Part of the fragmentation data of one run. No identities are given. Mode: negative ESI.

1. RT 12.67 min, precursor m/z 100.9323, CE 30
100.9323 100
99.9246 43

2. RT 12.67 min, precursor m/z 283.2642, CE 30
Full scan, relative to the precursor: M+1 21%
283.2642 100
213.6068 1
70.8141 1

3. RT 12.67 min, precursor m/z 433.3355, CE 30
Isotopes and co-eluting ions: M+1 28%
331.2675 100
373.3148 72
244.9761 57
115.9201 17
103.8813 17
158.9746 17

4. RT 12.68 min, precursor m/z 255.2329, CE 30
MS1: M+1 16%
255.2328 100
115.9195 3
158.9741 1
100.9324 1

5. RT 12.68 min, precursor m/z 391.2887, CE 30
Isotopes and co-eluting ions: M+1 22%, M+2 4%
331.2686 100
214.1747 69
234.9815 11
135.8603 11
190.8995 10

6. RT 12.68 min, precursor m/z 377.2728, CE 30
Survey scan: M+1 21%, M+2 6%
115.9197 100
158.9742 66
100.9326 47
300.6701 8
371.3506 8
200.8592 7
257.0402 7

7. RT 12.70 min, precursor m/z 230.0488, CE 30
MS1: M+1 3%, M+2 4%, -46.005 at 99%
184.0432 100
203.9717 71
219.6678 34
101.5753 21

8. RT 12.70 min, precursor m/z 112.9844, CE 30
84.9894 100
72.0511 46

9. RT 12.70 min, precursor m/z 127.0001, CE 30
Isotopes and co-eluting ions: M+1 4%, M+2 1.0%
101.2052 100
118.8263 97
100.2328 95
104.9682 82

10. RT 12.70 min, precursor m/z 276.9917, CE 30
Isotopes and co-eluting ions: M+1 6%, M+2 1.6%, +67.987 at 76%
127.0001 100
112.9844 56
141.0158 12

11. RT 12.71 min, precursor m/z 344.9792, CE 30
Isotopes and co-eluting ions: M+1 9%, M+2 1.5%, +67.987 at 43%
112.9844 100
127.0002 86
141.0157 7
194.9880 5

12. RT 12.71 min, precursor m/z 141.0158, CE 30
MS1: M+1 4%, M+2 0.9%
120.1956 100
129.7584 97
112.5793 97

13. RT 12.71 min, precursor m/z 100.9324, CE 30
100.9324 100
99.9246 43

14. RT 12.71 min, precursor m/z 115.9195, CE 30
115.9196 100
99.9245 22
89.0131 4
92.9581 3

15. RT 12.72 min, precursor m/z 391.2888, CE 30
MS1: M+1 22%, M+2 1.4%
158.9747 100
115.9196 79
331.2693 50
100.9324 41
339.3859 6
173.8037 6
128.9678 5
127.0003 5
233.1609 5

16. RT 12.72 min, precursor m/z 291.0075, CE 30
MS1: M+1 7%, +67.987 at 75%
127.0002 100
141.0159 44
127.0365 6

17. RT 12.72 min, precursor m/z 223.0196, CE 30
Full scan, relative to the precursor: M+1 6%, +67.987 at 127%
141.0159 100
199.8504 14
99.9246 12
176.9491 9
99.0053 6
92.9278 6
141.0512 5
91.9199 5
72.9918 4

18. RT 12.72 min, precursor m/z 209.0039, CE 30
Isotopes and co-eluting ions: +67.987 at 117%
127.0001 100
141.0159 26
127.0367 8
84.9894 8
76.9687 7
191.0560 7
166.9823 6
99.0051 5

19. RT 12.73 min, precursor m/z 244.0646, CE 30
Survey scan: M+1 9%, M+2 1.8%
115.9196 100
184.0428 53
100.9325 37
158.9744 36
217.9008 11
166.0324 7
116.9273 4

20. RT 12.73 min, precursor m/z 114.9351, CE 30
114.9350 100
97.9302 1

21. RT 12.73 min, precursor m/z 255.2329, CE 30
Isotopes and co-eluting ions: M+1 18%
255.2329 100
115.9198 1
217.9215 1

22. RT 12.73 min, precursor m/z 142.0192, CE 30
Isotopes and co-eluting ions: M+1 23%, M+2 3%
107.8385 100
80.0429 92

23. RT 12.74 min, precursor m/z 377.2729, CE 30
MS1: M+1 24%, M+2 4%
158.9748 100
323.2571 82
336.6957 73
119.0279 67
269.0224 63

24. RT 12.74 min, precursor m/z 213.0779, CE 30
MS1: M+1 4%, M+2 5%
213.0778 100
149.1157 9
147.0999 4
142.0043 2
92.0494 1
93.0526 1
157.0154 1
136.0427 1
141.0007 1
148.1122 1

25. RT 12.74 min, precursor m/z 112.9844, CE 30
79.7182 100
76.8810 97
77.7416 93

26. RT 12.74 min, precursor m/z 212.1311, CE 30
148.1122 100
146.0965 48
92.0493 28
141.0005 27
156.0115 22
136.0426 21
134.0267 6

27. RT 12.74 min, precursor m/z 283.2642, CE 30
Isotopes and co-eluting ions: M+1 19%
283.2643 100
200.9447 12
158.9338 1
118.9688 1
102.9482 1

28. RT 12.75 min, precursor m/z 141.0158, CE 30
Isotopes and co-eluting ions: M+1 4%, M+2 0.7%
95.1996 100
100.4652 96
70.4078 92

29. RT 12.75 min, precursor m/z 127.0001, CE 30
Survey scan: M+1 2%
74.5153 100
105.4188 97
93.2289 96

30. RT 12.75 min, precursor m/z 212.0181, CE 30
148.1122 100
146.0966 45
141.0004 34
92.0494 30
136.0428 23
156.0115 19
134.0266 5

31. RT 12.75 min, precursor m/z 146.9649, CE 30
135.4767 100
116.5089 87
77.5747 83

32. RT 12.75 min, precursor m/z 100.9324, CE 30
100.9324 100
99.9246 45

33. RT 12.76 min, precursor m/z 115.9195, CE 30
115.9195 100
99.9245 32
89.0135 4

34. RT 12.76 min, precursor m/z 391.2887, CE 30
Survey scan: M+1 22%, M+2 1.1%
331.2667 100
158.9746 36
205.9792 11
296.9439 10
101.1329 9

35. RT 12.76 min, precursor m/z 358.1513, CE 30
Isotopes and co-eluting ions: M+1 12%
184.0428 100
298.1304 81
325.9336 29
218.0196 23
166.0318 9
308.8731 4

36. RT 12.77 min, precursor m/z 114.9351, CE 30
114.9350 100
97.9299 4

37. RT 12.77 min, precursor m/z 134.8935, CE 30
134.8935 100
99.9248 3

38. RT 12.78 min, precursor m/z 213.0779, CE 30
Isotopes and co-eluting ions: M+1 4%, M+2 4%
213.0777 100
149.1156 9
147.0998 4
93.0527 2
142.0036 1
141.0004 1
92.0495 1
136.0428 1
157.0147 1
148.1120 1

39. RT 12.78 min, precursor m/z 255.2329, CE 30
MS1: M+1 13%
255.2329 100
216.2030 1
115.9194 1
216.1828 1

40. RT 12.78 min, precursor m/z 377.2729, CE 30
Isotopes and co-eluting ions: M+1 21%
220.7244 100
285.4278 63
287.6162 59
324.9705 58
177.9545 53

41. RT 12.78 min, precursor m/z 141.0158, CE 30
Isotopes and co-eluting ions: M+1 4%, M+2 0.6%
71.2418 100
95.6186 88

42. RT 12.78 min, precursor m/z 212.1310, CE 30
148.1122 100
146.0966 48
92.0493 29
141.0005 29
136.0426 22
156.0115 20
134.0271 5

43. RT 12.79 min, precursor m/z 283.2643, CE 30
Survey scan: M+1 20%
283.2643 100
200.9443 17
158.9333 1
118.9686 1

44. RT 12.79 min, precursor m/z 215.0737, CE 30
215.0735 100
149.1157 10
182.8578 5
147.0992 5
93.0526 1
143.9995 1
142.9957 1
138.0378 1
148.9067 1
154.9455 1

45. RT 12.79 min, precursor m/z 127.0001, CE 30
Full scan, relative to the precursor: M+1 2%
104.3144 100
87.0245 90
104.7331 78

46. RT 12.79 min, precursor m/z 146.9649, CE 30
132.1145 100
115.3643 83
93.3448 82
131.6777 82

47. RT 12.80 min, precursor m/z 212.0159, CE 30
148.1122 100
146.0966 44
141.0006 34
92.0493 26
156.0114 23
136.0426 23

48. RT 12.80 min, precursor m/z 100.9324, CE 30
100.9324 100
99.9246 48
100.9524 1

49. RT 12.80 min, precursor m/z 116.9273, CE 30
116.9272 100
99.9246 22

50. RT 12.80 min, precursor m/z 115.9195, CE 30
115.9196 100
99.9247 24
89.0132 12

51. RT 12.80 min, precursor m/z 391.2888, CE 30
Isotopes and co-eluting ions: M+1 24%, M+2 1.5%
331.2675 100
333.2871 14
251.1998 13
103.1381 11

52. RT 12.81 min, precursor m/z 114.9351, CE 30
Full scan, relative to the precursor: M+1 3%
114.9348 100
97.9301 7

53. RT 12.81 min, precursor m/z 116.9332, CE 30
99.9246 100

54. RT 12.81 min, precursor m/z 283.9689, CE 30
178.9102 100
283.9692 33
177.9022 16
265.9584 13

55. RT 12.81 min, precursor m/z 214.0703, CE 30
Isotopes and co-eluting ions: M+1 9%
214.0697 100
148.1124 10
146.0965 5
142.9958 3
92.0493 3
138.0382 2
158.0064 2
150.1188 1
136.0221 1

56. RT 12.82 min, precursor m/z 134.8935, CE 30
134.8936 100
99.9245 2

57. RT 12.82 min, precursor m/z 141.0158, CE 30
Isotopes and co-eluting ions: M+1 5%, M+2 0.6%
84.5871 100
73.5590 98
127.9743 98
88.3966 97

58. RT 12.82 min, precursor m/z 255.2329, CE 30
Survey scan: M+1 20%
255.2329 100
220.1786 1
115.1182 1
115.9196 1

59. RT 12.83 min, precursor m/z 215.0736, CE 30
215.0735 100
149.1154 10
182.8588 5
147.0995 4
143.9993 1
141.1457 1

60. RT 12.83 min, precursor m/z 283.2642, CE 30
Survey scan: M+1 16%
283.2642 100
200.9441 9
94.9232 1
254.9913 1
169.7895 1
249.0795 1

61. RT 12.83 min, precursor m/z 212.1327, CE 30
148.1121 100
146.0965 46
141.0004 29
92.0493 27
156.0114 19
136.0427 19
134.0271 5

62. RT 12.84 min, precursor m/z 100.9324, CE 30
100.9324 100
76.9792 1

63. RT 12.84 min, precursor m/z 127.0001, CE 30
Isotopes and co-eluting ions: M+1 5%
103.9257 100
71.3715 91
81.1487 88
79.4717 81

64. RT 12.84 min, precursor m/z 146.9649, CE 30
102.5174 100
92.0026 98
109.4180 95
108.3714 94
77.0871 86

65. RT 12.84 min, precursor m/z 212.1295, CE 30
148.1122 100
146.0965 43
141.0005 27
92.0493 26
136.0426 21
156.0114 19

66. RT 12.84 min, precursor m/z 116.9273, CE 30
116.9272 100
99.9246 24

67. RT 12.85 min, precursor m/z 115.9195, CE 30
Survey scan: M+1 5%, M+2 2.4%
115.9195 100
99.9244 24
89.0132 19
76.8863 4
98.0106 4

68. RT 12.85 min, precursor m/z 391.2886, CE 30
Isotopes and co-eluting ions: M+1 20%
331.2681 100
219.5380 30
315.1436 27
97.5050 24
301.5454 23
182.6598 23

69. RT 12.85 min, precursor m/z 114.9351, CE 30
114.9344 100
97.9300 12
107.8713 1

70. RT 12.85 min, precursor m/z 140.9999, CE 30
95.3770 100
128.4588 98
79.9300 87

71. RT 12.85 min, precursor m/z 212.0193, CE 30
148.1121 100
146.0964 48
92.0494 30
141.0004 28
136.0426 24
156.0114 21

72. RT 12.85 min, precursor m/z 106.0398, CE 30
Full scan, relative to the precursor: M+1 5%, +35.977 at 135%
106.0399 100

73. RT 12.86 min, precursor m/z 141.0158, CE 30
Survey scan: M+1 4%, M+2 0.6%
141.0194 100
114.0082 29
122.3163 28

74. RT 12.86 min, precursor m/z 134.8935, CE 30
134.8935 100
99.9244 1

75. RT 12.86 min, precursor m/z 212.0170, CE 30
148.1121 100
146.0965 47
92.0493 31
141.0005 30
136.0425 22
156.0115 21

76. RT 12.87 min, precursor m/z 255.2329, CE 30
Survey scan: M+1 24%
255.2329 100
115.9191 1

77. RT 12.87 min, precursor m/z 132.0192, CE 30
77.0130 100
91.0288 27
77.9879 26

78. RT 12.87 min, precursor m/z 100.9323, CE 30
100.9323 100
83.9293 1

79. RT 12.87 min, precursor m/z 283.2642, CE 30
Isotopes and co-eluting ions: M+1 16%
283.2642 100
200.9439 6
118.9683 1
250.7937 1
240.0384 1
118.9412 1
212.1256 1

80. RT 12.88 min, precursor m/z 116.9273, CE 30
116.9272 100
99.9246 22

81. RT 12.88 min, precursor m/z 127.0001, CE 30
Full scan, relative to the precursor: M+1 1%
99.4076 100
75.2393 80

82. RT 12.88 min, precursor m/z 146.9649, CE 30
103.0130 100
86.9206 95
132.0186 88
131.0839 87
139.8197 86
104.9588 84
81.0016 83
76.0211 78
91.9205 74
70.0135 74

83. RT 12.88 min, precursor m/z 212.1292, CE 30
148.1122 100
146.0965 44
92.0493 30
141.0005 27
136.0427 21
156.0115 18
134.0269 6

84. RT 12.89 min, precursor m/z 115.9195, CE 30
115.9195 100
99.9247 34
89.0132 26

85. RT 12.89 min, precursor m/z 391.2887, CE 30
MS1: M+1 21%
331.2695 100
330.0060 32
307.3358 30
272.2573 27
144.8788 25
101.1200 25
81.9855 24

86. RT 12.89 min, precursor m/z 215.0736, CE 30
215.0734 100
149.1154 10
147.1004 5
182.8578 3
143.9995 2
92.0487 1
93.0523 1
90.9167 1
171.0681 1
153.8163 1

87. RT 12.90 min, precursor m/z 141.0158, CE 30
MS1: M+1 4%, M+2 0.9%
108.8842 100
138.0441 91
110.0928 88
132.0932 83
135.8684 79

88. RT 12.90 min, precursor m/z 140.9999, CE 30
70.7020 100
89.4249 88

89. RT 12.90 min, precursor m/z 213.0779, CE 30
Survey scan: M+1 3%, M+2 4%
213.0777 100
149.1156 9
147.0999 4
93.0527 2
142.0038 2
92.0494 1
141.0001 1
136.0425 1
148.1124 1
157.0145 1

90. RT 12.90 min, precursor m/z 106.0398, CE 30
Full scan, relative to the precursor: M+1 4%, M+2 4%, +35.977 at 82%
106.0399 100
90.0085 3
89.7948 3
104.5055 3

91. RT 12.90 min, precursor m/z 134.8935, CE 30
134.8936 100
99.9245 2

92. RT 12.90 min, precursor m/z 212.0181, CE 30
148.1122 100
146.0965 41
92.0493 31
141.0004 29
136.0427 22
156.0115 21
212.0153 6

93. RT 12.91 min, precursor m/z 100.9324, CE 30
100.9323 100
77.9249 1

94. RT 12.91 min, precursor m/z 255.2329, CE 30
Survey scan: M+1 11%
255.2329 100
218.4635 2

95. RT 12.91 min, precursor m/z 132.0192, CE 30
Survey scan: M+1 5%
77.0130 100
91.0293 63

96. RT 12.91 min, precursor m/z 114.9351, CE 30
114.9341 100
97.9298 11
105.9751 1

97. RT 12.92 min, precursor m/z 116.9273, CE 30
116.9272 100
99.9245 23

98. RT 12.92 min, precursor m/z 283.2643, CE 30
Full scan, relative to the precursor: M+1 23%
283.2643 100
200.9436 7
94.9238 1
201.0258 1
137.9933 1
165.9854 1
82.9648 1

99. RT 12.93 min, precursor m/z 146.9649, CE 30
104.1364 100
89.0358 97
85.4778 87

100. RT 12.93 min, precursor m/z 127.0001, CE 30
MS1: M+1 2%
104.8636 100
90.7098 87

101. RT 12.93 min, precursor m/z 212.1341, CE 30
148.1121 100
146.0965 46
141.0004 28
92.0494 26
156.0114 21
136.0425 20

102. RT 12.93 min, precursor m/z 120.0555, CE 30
120.0556 100
119.9230 27
120.0186 7

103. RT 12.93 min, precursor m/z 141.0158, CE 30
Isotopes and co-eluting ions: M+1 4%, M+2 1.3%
141.0192 100

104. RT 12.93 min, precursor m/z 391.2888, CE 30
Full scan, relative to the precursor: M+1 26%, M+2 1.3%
331.2674 100
323.7023 27
266.8083 25
119.0520 23

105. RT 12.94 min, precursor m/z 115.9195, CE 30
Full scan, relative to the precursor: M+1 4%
115.9195 100
89.0133 53
99.9244 26
110.8789 6

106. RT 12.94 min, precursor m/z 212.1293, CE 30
148.1122 100
146.0965 50
92.0494 30
141.0004 26
136.0428 22
156.0113 20
134.0271 5

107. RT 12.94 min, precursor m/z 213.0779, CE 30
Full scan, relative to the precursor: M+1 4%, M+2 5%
213.0777 100
149.1157 9
147.1000 4
93.0525 1
136.0429 1
142.0042 1
157.0148 1
141.0003 1
92.0493 1
148.1121 1

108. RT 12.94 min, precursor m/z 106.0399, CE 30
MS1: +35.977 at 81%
106.0399 100
103.7089 3
92.3270 3

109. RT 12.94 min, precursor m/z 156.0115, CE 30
156.0115 100
92.0492 40
129.0441 3
115.9196 2
79.9797 2

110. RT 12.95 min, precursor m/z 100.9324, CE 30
100.9323 100
88.9091 1

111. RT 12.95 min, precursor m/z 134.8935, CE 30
134.8935 100
99.9244 2
116.0461 1

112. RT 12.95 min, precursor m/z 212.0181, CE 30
148.1121 100
146.0966 45
92.0493 30
141.0005 30
156.0116 19
136.0427 17
212.0145 6

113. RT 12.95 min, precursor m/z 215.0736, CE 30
215.0735 100
149.1160 9
147.0997 5
182.8583 5
143.9998 2
158.0070 1
124.9430 1
197.9457 1

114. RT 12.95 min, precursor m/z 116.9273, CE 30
116.9273 100
99.9246 22

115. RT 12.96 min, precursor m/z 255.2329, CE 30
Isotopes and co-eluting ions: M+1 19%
255.2329 100
216.5979 2

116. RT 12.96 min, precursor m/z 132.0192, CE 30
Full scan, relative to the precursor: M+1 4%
77.0132 100
91.0293 76
132.0188 59
99.9595 49
96.0802 47

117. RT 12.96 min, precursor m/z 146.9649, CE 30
78.6240 100
80.8962 99
123.8941 92
80.5740 91

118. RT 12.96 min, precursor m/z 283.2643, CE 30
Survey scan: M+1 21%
283.2644 100
200.9432 5
201.0260 2
200.8902 1
149.8884 1

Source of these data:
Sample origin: Homo sapiens
MS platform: Thermo Q Exactive HF hybrid Orbitrap
Time: 12 days
Material: iPSC-derived cardiomyocytes
Mass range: lowmz
Treatment: fatty acid supplementation
Genotype: HADHA mutant
Method: reversed phase C18, negative mode
Project: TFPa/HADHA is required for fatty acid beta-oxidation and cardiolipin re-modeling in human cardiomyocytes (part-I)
